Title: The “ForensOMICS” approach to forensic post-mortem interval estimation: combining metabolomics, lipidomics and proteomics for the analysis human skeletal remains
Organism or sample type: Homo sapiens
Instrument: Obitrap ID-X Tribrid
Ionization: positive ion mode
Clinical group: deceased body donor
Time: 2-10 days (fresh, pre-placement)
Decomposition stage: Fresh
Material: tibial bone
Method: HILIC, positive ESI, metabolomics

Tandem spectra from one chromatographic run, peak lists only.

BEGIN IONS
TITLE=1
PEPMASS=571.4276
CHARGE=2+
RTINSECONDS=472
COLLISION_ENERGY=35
133.0852 78
173.4606 100
177.1117 48
201.0216 24
202.1909 24
390.2920 25
484.8859 30
524.0291 28
540.5132 27
925.8079 28
END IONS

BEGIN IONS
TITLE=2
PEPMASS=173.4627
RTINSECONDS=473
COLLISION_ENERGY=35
55.5636 32
64.3257 34
69.5121 29
85.1729 34
90.9031 38
117.1479 33
173.4619 100
END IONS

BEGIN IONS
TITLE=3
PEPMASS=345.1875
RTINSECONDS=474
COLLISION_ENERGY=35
92.9708 54
136.9519 47
179.0897 55
345.1876 100
END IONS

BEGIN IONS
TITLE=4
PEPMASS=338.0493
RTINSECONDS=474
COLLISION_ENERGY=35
98.0630 82
151.0944 100
153.0523 87
244.8665 90
245.2028 94
318.3769 99
END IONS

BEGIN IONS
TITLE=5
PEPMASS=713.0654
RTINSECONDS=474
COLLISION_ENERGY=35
177.0441 29
179.0412 44
181.0378 8
283.0511 37
285.0481 100
287.0453 61
289.0421 11
336.0541 9
338.0513 28
340.0491 27
END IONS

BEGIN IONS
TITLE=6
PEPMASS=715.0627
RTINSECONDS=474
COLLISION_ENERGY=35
177.0439 27
179.0412 48
181.0384 19
283.0506 16
285.0482 92
287.0452 100
289.0418 29
338.0515 21
340.0490 45
342.0461 18
END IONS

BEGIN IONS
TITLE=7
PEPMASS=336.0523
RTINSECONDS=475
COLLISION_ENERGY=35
61.0189 83
120.0521 77
136.8495 77
156.0975 73
165.8615 76
320.6708 100
END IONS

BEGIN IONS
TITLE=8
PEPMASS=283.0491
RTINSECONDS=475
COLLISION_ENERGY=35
56.0394 42
89.0593 100
101.0816 35
124.8519 36
END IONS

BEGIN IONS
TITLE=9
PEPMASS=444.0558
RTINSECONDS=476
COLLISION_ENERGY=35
71.0367 59
71.9334 37
88.0630 100
128.0282 34
152.0712 36
177.0425 41
179.0400 45
195.0072 40
END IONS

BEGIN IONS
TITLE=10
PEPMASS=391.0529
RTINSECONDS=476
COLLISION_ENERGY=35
77.9425 67
90.0027 64
149.0224 100
149.9688 59
183.8064 54
195.1949 48
201.0244 56
298.3681 59
372.7048 55
END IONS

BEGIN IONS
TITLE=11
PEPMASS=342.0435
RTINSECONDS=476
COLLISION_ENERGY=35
78.9356 83
87.0435 100
257.3062 99
307.2264 87
END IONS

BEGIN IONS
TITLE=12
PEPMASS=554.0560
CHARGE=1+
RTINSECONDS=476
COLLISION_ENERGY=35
105.1342 24
107.0577 26
155.0874 26
177.0427 49
179.0397 82
276.0045 24
285.0459 90
287.0433 100
340.0463 60
371.9107 26
END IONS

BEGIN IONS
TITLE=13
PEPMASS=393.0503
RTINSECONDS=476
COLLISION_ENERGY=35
76.0837 79
88.0635 97
93.0002 100
150.8056 75
154.8185 86
163.9445 81
168.1082 84
176.0026 77
258.0914 78
356.3708 73
END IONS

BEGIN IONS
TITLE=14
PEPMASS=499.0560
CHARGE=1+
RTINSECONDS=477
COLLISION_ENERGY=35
88.0632 35
104.9237 13
177.0427 78
179.0399 100
181.0369 18
285.0458 42
430.1072 15
481.3178 17
END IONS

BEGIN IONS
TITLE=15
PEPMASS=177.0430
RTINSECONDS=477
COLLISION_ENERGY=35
55.0799 67
67.0542 74
116.9714 90
153.9359 100
168.9991 73
END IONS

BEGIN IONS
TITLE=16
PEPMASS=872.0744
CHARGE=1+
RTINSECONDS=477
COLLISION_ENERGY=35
92.9931 54
107.0172 56
107.1082 64
181.9831 83
214.8698 99
283.0466 100
287.0877 86
304.9363 89
536.2363 94
803.6024 97
END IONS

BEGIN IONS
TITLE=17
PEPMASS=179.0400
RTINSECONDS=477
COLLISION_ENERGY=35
53.0355 67
63.9823 74
73.0280 100
95.0119 72
130.0704 74
136.0207 96
169.0073 83
END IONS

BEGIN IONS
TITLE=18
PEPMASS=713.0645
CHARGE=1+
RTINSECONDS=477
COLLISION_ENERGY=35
177.0442 35
179.0412 38
181.0381 9
283.0512 45
285.0482 100
287.0453 54
289.0424 9
336.0549 8
338.0518 34
340.0492 24
END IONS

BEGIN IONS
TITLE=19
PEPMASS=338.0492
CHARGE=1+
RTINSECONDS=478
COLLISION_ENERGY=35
87.8787 80
236.0952 100
264.2055 79
282.7227 85
303.0894 85
303.7433 90
END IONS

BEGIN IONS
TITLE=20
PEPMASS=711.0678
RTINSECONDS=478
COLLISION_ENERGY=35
177.0442 49
179.0411 32
230.0476 8
283.0511 77
285.0482 100
287.0452 24
336.0547 20
338.0519 50
340.0493 11
391.0557 5
END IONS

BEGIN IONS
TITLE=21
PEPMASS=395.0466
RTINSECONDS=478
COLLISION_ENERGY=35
115.0156 81
173.9971 87
227.7744 98
241.1390 91
264.1325 100
329.0551 78
END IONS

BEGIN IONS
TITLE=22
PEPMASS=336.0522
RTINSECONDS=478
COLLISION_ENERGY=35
124.9458 81
142.0455 81
144.1013 68
159.1289 100
END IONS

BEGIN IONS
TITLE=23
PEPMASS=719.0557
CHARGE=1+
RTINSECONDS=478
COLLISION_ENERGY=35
179.0408 36
181.0381 53
217.1572 17
285.0484 40
287.0452 100
289.0424 77
340.0486 28
342.0451 27
344.0421 17
644.3004 18
END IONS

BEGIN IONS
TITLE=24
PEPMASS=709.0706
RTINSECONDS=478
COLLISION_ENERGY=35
177.0441 56
179.0412 17
230.0474 10
283.0512 100
285.0482 62
336.0548 30
338.0513 23
458.8118 6
495.4808 6
510.2118 5
END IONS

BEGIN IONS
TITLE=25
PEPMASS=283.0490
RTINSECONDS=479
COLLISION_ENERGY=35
56.8772 15
71.1515 15
76.8262 15
78.0739 19
85.6535 15
89.0593 36
126.7760 17
162.2343 15
173.4616 100
END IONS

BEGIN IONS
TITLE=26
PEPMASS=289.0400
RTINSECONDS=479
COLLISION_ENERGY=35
57.0696 71
93.8620 32
101.1002 34
107.9858 33
107.9895 30
109.8910 33
171.1374 100
239.7344 33
272.2244 35
287.0978 36
END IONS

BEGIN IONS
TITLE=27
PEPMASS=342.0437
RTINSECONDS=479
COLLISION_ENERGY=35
87.0439 90
129.8444 75
218.2344 92
246.9801 86
252.8829 83
300.3230 82
321.0658 87
339.1336 100
END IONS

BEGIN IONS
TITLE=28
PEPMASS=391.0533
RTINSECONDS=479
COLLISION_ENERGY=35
89.7432 26
107.1581 23
117.4444 23
129.1986 22
149.0228 37
173.4573 100
173.4662 63
195.6080 21
236.5558 25
353.1258 22
END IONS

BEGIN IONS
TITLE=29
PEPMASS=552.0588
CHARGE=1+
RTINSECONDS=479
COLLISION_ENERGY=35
89.0593 67
90.9285 31
121.0461 32
177.0431 58
177.1114 46
179.0400 50
206.1348 43
285.0457 100
302.1178 32
412.0110 31
END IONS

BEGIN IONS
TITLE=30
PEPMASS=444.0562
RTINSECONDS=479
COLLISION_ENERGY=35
137.1377 49
147.3426 65
147.3522 91
147.3604 100
147.3710 88
147.3790 70
157.3523 58
159.6658 50
173.4591 87
422.3020 55
END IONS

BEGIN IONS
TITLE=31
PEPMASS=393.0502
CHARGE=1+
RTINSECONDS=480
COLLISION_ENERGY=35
64.0703 93
69.0308 84
150.1673 81
248.9357 89
263.1750 100
END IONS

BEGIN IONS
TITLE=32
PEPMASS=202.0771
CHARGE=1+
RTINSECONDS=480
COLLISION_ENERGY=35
65.9659 3
85.9951 3
123.1164 3
202.0769 100
END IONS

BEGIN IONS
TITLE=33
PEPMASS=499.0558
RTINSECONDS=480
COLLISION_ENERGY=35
126.1068 40
179.0401 100
284.2520 50
297.0952 40
384.8681 43
399.8181 45
416.9385 43
446.2459 48
END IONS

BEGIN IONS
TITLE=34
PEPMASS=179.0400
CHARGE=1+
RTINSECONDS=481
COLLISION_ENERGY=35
50.9916 65
73.0279 100
78.9561 59
126.9708 68
130.8790 60
136.0207 81
164.0394 72
END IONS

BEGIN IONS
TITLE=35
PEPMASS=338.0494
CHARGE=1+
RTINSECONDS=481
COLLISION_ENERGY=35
77.9899 82
107.1416 96
145.0982 87
201.9936 82
295.0455 100
END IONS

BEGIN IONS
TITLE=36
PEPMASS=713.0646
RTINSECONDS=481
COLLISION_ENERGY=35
89.0598 54
91.0530 48
156.1168 44
166.8067 45
285.0480 100
340.0487 61
380.8467 56
392.0026 50
405.9837 58
602.7878 62
END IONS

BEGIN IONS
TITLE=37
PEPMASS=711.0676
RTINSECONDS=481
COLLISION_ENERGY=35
89.0598 100
133.0863 89
177.1125 36
279.7750 29
283.0496 30
285.0477 37
286.6870 31
360.6650 29
663.1915 28
665.4545 30
END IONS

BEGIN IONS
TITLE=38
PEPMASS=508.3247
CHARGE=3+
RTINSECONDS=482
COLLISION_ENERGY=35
133.0853 100
173.4558 73
173.4649 88
282.8033 46
282.9352 43
338.1321 44
432.2887 45
801.9210 45
1010.1590 53
1280.2998 54
END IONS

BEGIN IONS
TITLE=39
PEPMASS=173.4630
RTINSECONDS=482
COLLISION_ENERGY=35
58.5563 35
60.0223 33
87.1625 33
96.3142 33
147.3389 35
147.3489 45
147.3568 100
147.3653 64
147.3742 45
173.4605 76
END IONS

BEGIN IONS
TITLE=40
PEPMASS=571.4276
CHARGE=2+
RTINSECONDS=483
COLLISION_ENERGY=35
133.0852 24
152.3653 7
172.2915 9
173.4583 100
173.4677 22
177.1112 8
351.3546 11
382.1711 9
432.3574 9
536.9172 9
END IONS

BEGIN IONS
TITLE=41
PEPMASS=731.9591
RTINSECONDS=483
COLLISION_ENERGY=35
87.0441 52
89.0597 100
90.9938 43
94.0596 44
104.1320 45
125.0292 51
133.0860 94
177.1125 61
222.9808 45
378.1400 49
END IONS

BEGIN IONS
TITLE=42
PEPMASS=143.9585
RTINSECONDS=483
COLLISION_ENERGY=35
50.6371 59
51.0993 58
51.7376 57
69.2265 63
74.3597 56
75.2385 56
84.0803 100
88.7734 64
116.9713 81
127.6248 55
END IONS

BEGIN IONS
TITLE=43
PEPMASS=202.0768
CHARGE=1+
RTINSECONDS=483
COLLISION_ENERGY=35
52.9491 3
159.0184 3
199.8817 3
202.0770 100
END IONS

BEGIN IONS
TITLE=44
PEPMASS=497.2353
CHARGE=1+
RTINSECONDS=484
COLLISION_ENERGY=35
76.0339 3
78.0204 3
127.8876 3
133.1225 3
135.9642 3
183.0319 3
249.0788 3
279.3342 4
497.2344 100
END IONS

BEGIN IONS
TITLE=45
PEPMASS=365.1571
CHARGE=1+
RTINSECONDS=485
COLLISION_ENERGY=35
69.0122 7
112.8950 10
129.1641 6
135.0281 6
172.0859 6
207.1624 6
224.0766 6
365.1569 100
END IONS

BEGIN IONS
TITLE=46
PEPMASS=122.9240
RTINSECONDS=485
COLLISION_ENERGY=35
66.0485 17
81.0443 100
95.0599 48
END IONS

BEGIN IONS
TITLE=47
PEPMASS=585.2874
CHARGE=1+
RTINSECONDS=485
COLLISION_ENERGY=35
112.8948 5
133.0851 5
178.9549 5
193.0592 4
202.2069 4
538.3343 5
548.0376 5
585.2864 100
END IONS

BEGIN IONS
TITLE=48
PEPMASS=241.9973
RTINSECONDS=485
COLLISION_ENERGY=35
108.9111 40
131.1075 46
168.1296 37
219.9255 39
241.9970 100
END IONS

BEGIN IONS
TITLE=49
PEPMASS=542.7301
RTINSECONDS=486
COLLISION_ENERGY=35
122.9240 100
206.8851 77
216.8859 3
290.8464 44
333.1107 3
354.8845 2
404.0028 3
END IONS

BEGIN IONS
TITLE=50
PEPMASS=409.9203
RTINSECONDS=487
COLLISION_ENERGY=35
70.0647 27
79.9228 8
114.1301 7
139.9779 7
179.9126 7
213.9399 6
241.9971 100
265.2343 7
277.8262 8
352.3920 8
END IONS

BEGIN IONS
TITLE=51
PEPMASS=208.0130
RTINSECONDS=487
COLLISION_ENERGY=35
54.5518 56
88.7036 60
96.6774 67
104.0252 58
147.3352 74
147.3448 77
147.3536 67
147.3644 89
147.3734 100
173.4584 91
END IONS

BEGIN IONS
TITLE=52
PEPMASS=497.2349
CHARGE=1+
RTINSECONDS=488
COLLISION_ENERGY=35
83.0321 4
100.8521 4
116.1585 5
239.9783 4
242.8974 4
246.9339 4
265.9065 4
339.7250 4
456.8807 4
497.2347 100
END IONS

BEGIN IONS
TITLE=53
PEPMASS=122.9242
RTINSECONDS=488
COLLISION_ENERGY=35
53.2618 68
55.7284 77
59.4279 67
61.8361 69
62.2229 82
79.1489 80
88.0468 100
95.0599 94
118.3813 67
120.9940 74
END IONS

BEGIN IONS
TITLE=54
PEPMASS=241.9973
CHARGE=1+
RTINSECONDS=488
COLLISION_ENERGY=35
84.0835 98
126.1426 91
163.9113 100
194.8209 99
240.0295 97
END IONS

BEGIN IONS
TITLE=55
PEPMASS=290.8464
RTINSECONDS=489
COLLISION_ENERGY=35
61.9855 1
122.9240 100
206.8850 3
END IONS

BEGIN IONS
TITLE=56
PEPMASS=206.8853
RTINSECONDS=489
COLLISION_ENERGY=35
53.0266 5
53.0666 4
55.0858 5
81.0018 5
122.9239 100
151.0635 6
END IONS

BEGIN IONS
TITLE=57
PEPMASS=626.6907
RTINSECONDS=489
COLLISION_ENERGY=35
89.8633 5
105.9789 4
115.1289 4
122.9239 100
142.1745 4
200.9449 5
206.8851 79
290.8462 87
308.9639 5
354.8358 5
END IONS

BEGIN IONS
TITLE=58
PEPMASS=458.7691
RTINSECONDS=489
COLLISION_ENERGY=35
91.1286 3
103.8549 3
122.9239 100
142.9579 3
161.8664 3
206.8851 51
290.8467 6
419.1927 4
443.1335 4
END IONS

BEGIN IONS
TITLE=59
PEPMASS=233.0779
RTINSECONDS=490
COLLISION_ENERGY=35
70.0525 83
102.8871 96
149.0829 100
176.0330 97
190.8136 94
END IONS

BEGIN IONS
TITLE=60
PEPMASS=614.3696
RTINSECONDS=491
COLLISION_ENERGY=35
81.9797 18
126.0797 20
130.1124 17
241.8407 20
339.7290 20
346.3839 21
413.0192 18
614.3698 100
END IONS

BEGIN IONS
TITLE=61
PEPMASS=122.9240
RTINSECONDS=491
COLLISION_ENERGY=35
62.9035 100
79.0604 98
END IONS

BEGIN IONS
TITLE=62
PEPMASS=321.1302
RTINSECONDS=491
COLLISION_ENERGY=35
68.3737 14
79.7893 14
106.4964 14
147.3445 18
147.3553 28
147.3646 21
147.3735 15
147.3834 14
173.4629 29
321.1302 100
END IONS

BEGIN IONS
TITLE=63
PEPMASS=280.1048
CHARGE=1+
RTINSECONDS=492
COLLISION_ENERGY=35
175.0043 22
184.9342 28
220.0592 100
END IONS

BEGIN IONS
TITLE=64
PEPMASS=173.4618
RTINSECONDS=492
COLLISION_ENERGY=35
93.5099 41
147.3315 47
147.3407 36
147.3492 55
147.3592 100
147.3676 61
147.3786 36
147.3858 37
153.5921 36
173.4649 55
END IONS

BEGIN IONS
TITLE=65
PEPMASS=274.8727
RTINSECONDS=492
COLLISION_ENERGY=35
56.1976 9
56.3762 10
63.4727 9
114.1792 10
122.9239 100
131.6658 11
138.2062 10
156.6454 10
166.7672 11
173.4594 43
END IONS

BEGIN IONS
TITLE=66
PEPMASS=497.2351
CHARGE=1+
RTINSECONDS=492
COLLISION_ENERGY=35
69.8857 4
82.0292 3
139.0368 4
189.0722 4
265.3088 5
497.2346 100
END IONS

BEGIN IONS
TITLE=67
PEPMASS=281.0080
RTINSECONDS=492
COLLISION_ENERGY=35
58.0799 53
60.6584 55
62.1681 54
68.5730 55
89.4177 51
96.2917 56
112.8951 93
132.0044 50
173.4624 100
181.4825 50
END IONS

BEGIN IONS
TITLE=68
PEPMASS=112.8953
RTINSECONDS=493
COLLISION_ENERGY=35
70.0647 74
81.0571 42
96.0802 100
107.0522 24
112.8954 33
END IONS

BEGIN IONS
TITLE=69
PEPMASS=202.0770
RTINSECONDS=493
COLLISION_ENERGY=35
60.9523 3
83.9660 3
86.0958 3
102.0909 4
124.9554 3
124.9612 3
202.0770 100
END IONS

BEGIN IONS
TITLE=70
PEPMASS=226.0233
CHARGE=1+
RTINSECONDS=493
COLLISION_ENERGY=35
54.9889 83
62.0367 68
111.9986 70
114.9190 66
116.9714 83
176.0792 100
206.1629 79
212.1639 72
END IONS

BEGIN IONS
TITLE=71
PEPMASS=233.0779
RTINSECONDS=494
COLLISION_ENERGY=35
87.9524 96
93.9061 93
118.9107 95
118.9684 95
173.9046 100
END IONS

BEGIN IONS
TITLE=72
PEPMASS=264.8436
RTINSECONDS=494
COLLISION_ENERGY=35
57.2867 38
65.3309 37
70.7347 37
78.4768 38
112.8950 53
163.5545 39
169.5450 39
173.4639 100
248.1507 37
260.6700 38
END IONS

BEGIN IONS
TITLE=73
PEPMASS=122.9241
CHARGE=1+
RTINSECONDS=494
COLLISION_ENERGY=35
50.1434 77
58.7361 74
59.2013 70
60.0121 76
65.4464 88
71.0205 76
71.2601 78
90.0594 100
99.6228 77
116.7125 79
END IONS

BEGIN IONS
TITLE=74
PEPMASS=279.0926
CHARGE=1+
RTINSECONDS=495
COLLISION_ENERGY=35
93.1011 40
121.9627 33
201.1837 34
219.0438 33
219.0561 67
220.0595 100
END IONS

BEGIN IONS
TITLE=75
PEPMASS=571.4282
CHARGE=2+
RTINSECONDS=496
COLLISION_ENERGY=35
133.0852 85
149.7333 46
160.0522 57
173.4646 100
196.1412 58
212.0127 54
222.0151 50
356.4868 55
485.6702 53
1085.7864 63
END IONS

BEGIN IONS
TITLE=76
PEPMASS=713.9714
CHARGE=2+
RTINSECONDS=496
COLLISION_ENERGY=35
147.3432 100
147.3520 100
147.3625 90
147.3714 86
173.4565 57
173.4640 94
385.0269 56
558.5539 56
701.4191 66
1006.1580 75
END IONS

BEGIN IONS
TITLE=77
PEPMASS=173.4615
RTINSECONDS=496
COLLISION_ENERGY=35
55.7614 26
57.5583 23
59.7409 26
66.7176 23
103.7050 26
140.4989 28
144.3804 26
149.0570 26
173.4626 100
END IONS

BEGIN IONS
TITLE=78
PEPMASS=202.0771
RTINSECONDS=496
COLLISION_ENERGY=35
64.8971 3
70.3879 3
81.3879 3
114.6883 3
120.6075 3
127.2078 3
173.4628 10
186.2179 3
202.0769 100
END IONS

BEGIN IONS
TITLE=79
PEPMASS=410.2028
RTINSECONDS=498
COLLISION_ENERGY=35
70.0648 54
73.0938 34
98.0595 100
109.9726 37
115.0859 33
126.0546 41
129.1018 37
187.2318 34
239.1025 39
299.3006 33
END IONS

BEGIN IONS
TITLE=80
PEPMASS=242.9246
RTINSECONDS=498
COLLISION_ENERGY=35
57.1778 23
62.6262 20
67.3187 22
91.1701 21
98.0818 21
163.3345 22
168.4442 25
173.4636 100
209.5492 23
216.4509 24
END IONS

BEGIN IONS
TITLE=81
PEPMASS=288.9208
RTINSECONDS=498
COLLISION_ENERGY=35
57.0695 100
66.0384 37
90.9763 79
171.1373 87
250.1935 35
263.1078 38
END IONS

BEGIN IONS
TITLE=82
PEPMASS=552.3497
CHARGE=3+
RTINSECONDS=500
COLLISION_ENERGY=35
173.4575 100
173.4668 45
232.9815 23
417.9741 26
466.3804 24
513.0332 23
535.4549 38
830.3141 24
1205.1450 27
1437.0433 25
END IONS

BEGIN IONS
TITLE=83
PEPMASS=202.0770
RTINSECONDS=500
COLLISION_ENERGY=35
58.0648 4
95.0583 3
144.1012 35
202.0769 100
END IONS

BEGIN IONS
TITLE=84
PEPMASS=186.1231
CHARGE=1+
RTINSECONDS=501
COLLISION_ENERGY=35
57.0696 4
57.9935 3
58.9495 2
70.0647 100
101.8922 3
116.9716 3
122.1381 2
141.1016 16
154.8693 2
169.0964 5
END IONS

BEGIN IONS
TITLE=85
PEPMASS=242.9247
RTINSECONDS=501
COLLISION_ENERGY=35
57.7212 20
70.2693 23
88.2824 20
88.8425 22
92.9878 22
128.8126 19
173.4615 100
END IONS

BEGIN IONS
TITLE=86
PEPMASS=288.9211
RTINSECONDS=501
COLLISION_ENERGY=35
57.0696 61
90.9761 91
163.1900 25
171.1374 100
174.0972 31
243.9561 26
262.0787 34
281.0884 27
END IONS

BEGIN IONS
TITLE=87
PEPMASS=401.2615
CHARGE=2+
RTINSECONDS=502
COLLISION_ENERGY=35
133.0852 56
147.3575 71
147.3659 70
173.4626 100
270.4371 46
408.1337 50
562.6873 55
601.7536 49
606.8540 55
655.9011 55
END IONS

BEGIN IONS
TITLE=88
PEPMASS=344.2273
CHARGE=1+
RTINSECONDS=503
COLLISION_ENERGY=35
72.0804 100
73.9836 66
83.0447 68
116.1304 67
125.0790 65
129.1023 98
148.1186 77
196.9873 68
289.7889 68
END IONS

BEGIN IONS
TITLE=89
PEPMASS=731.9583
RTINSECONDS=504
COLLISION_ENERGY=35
89.0598 100
110.0065 39
118.1321 35
133.0863 67
145.0403 37
177.1127 41
250.0747 39
492.8061 43
598.4305 41
631.7554 38
END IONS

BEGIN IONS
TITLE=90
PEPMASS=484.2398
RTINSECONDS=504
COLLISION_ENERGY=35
111.0964 46
116.0701 55
121.8601 41
173.0618 38
173.0911 50
196.1420 44
238.1208 39
286.1391 100
END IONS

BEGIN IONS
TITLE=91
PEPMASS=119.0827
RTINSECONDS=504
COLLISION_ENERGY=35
58.0648 68
59.0681 100
59.0726 41
60.0759 64
END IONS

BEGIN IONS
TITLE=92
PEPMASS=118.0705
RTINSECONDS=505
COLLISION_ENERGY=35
58.0648 100
59.0726 62
END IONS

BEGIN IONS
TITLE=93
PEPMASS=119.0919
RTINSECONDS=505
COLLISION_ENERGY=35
58.0648 31
59.0682 46
59.0726 18
60.0760 27
119.0891 100
END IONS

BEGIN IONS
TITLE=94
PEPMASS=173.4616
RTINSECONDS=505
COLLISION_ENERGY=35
50.3401 11
53.7536 10
58.0950 11
59.0893 12
59.9699 11
64.5078 11
87.0518 11
88.2564 13
126.2565 12
173.4629 100
END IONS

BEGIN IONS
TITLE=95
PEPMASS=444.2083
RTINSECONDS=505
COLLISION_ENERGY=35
142.0496 33
151.8477 32
194.9491 29
199.0707 100
242.1125 63
270.1070 81
315.9799 34
END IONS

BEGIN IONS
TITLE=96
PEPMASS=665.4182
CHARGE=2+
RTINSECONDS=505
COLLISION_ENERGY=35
133.0852 100
147.3344 44
147.3447 48
147.3526 46
147.3636 52
173.4615 90
177.1115 54
184.7339 41
209.1806 42
556.2465 49
END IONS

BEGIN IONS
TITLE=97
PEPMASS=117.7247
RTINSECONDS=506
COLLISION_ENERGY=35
58.0648 100
59.0726 42
72.0804 2
END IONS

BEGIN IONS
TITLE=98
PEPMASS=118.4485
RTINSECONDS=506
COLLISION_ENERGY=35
58.0648 100
59.0726 42
END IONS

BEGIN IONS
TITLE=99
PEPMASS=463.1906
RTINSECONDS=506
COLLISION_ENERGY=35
68.9856 4
88.8736 4
126.0573 4
265.1259 6
326.8328 4
361.1473 7
364.7899 5
391.8979 5
463.1906 100
END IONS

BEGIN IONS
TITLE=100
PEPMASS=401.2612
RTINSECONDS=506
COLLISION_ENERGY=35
70.0647 81
73.0279 65
89.0593 100
109.0835 58
218.9214 65
END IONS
